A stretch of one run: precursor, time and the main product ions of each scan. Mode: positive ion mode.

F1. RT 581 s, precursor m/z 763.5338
Masse 101.0723 Int. 100
Masse 231.0901 Int. 15
Masse 252.8838 Int. 10
Masse 263.8492 Int. 19
Masse 267.9991 Int. 8
Masse 316.0838 Int. 11
Masse 331.9058 Int. 13
Masse 339.1407 Int. 17
Masse 372.2766 Int. 6
Masse 407.7466 Int. 11
Masse 420.8127 Int. 13
Masse 468.8914 Int. 11
Masse 468.9265 Int. 13
Masse 695.4028 Int. 14
Masse 705.6471 Int. 7
Masse 741.6891 Int. 4
Masse 743.5124 Int. 13
Masse 761.5829 Int. 11

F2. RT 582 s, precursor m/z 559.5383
Masse 209.0872 Int. 97
Masse 215.0763 Int. 60
Masse 215.9916 Int. 100
Masse 233.0306 Int. 18
Masse 250.8976 Int. 54
Masse 293.0179 Int. 50
Masse 324.0774 Int. 50
Masse 345.9778 Int. 79
Masse 365.1492 Int. 45
Masse 383.2415 Int. 60
Masse 385.1674 Int. 49
Masse 387.3299 Int. 95
Masse 387.4272 Int. 17
Masse 428.2239 Int. 68
Masse 439.2222 Int. 55
Masse 440.2960 Int. 45
Masse 441.3022 Int. 96
Masse 474.4717 Int. 18
Masse 499.2943 Int. 90
Masse 519.2189 Int. 22
Masse 519.2663 Int. 79
Masse 520.3353 Int. 46
Masse 542.4554 Int. 39
Masse 542.9603 Int. 22
Masse 557.3337 Int. 73
Masse 557.4221 Int. 41

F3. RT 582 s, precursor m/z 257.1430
Masse 90.9772 Int. 100
Masse 191.2336 Int. 37

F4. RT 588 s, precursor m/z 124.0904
Masse 123.0483 Int. 2
Masse 124.0380 Int. 13
Masse 124.0892 Int. 100

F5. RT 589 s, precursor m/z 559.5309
Masse 84.0816 Int. 60
Masse 90.0572 Int. 100
Masse 133.0887 Int. 85
Masse 283.0189 Int. 69
Masse 325.1593 Int. 47
Masse 331.2912 Int. 58
Masse 345.9853 Int. 81
Masse 358.1010 Int. 36
Masse 369.2006 Int. 38
Masse 389.9132 Int. 46
Masse 392.0904 Int. 70
Masse 430.3592 Int. 32
Masse 441.0918 Int. 39
Masse 443.2233 Int. 50
Masse 449.8789 Int. 46
Masse 511.0762 Int. 49
Masse 557.2546 Int. 50
Masse 557.4585 Int. 45

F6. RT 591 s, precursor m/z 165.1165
Masse 107.0694 Int. 100
Masse 124.0896 Int. 28
Masse 148.0889 Int. 79
Masse 160.9777 Int. 20

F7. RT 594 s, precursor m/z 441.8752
Masse 123.0418 Int. 7
Masse 152.9676 Int. 18
Masse 158.9614 Int. 25
Masse 170.0582 Int. 34
Masse 173.9887 Int. 100
Masse 179.0700 Int. 20
Masse 195.9769 Int. 35
Masse 197.9768 Int. 18
Masse 206.0824 Int. 18
Masse 215.9911 Int. 22
Masse 231.9477 Int. 23
Masse 236.1322 Int. 30
Masse 244.8394 Int. 17
Masse 251.0974 Int. 33
Masse 272.9273 Int. 28
Masse 272.9701 Int. 6
Masse 275.9518 Int. 25
Masse 293.0032 Int. 18
Masse 301.0909 Int. 25
Masse 309.1322 Int. 28
Masse 309.9488 Int. 29
Masse 310.9811 Int. 24
Masse 311.1035 Int. 22
Masse 329.1642 Int. 9
Masse 340.1132 Int. 11

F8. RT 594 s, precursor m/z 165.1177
Masse 80.9535 Int. 21
Masse 83.0631 Int. 13
Masse 125.1071 Int. 15
Masse 148.0827 Int. 13
Masse 165.1161 Int. 100

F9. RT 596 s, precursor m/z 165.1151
Masse 107.0620 Int. 81
Masse 107.0824 Int. 48
Masse 124.0951 Int. 100
Masse 125.0847 Int. 66
Masse 130.0644 Int. 63

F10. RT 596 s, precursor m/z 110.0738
Masse 110.0763 Int. 100

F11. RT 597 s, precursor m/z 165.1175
Masse 124.0876 Int. 100
Masse 126.0138 Int. 69
Masse 147.9533 Int. 91
Masse 148.0884 Int. 86

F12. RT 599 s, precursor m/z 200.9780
Masse 96.9382 Int. 5
Masse 113.9415 Int. 27
Masse 128.9541 Int. 16
Masse 133.9749 Int. 23
Masse 137.9658 Int. 33
Masse 141.9395 Int. 21
Masse 142.9654 Int. 16
Masse 143.9835 Int. 4
Masse 153.9616 Int. 21
Masse 155.9762 Int. 28
Masse 156.9818 Int. 29
Masse 158.9637 Int. 13
Masse 159.9526 Int. 23
Masse 161.9899 Int. 20
Masse 177.9585 Int. 33
Masse 177.9789 Int. 36
Masse 179.9865 Int. 9
Masse 182.1322 Int. 17
Masse 182.9633 Int. 100
Masse 192.9238 Int. 25
Masse 197.9872 Int. 15

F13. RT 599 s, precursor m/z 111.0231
Masse 78.9982 Int. 15
Masse 83.9975 Int. 22
Masse 84.9513 Int. 11
Masse 85.9379 Int. 9
Masse 87.0060 Int. 9
Masse 88.0068 Int. 31
Masse 91.0106 Int. 20
Masse 97.0105 Int. 76
Masse 97.9553 Int. 10
Masse 100.0134 Int. 100
Masse 100.9549 Int. 10
Masse 101.0141 Int. 9
Masse 106.0152 Int. 22
Masse 107.0134 Int. 12
Masse 109.0181 Int. 11
Masse 111.0213 Int. 17

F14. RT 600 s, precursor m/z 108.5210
Masse 77.9983 Int. 17
Masse 87.0043 Int. 37
Masse 88.0259 Int. 19
Masse 89.0042 Int. 17
Masse 90.9474 Int. 8
Masse 91.0109 Int. 13
Masse 96.0110 Int. 12
Masse 98.0147 Int. 100
Masse 99.0160 Int. 15
Masse 101.0098 Int. 18

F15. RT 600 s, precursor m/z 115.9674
Masse 92.9512 Int. 5
Masse 115.9655 Int. 100

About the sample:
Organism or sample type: Homo sapiens
Acquired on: maXis
Preparation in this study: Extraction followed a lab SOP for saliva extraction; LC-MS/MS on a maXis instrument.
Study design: Cultures of human cells and their media were analysed by LC-MS on a maXis instrument.
Material: cell culture
Method: maXis
Study: Human cell cultures
MassIVE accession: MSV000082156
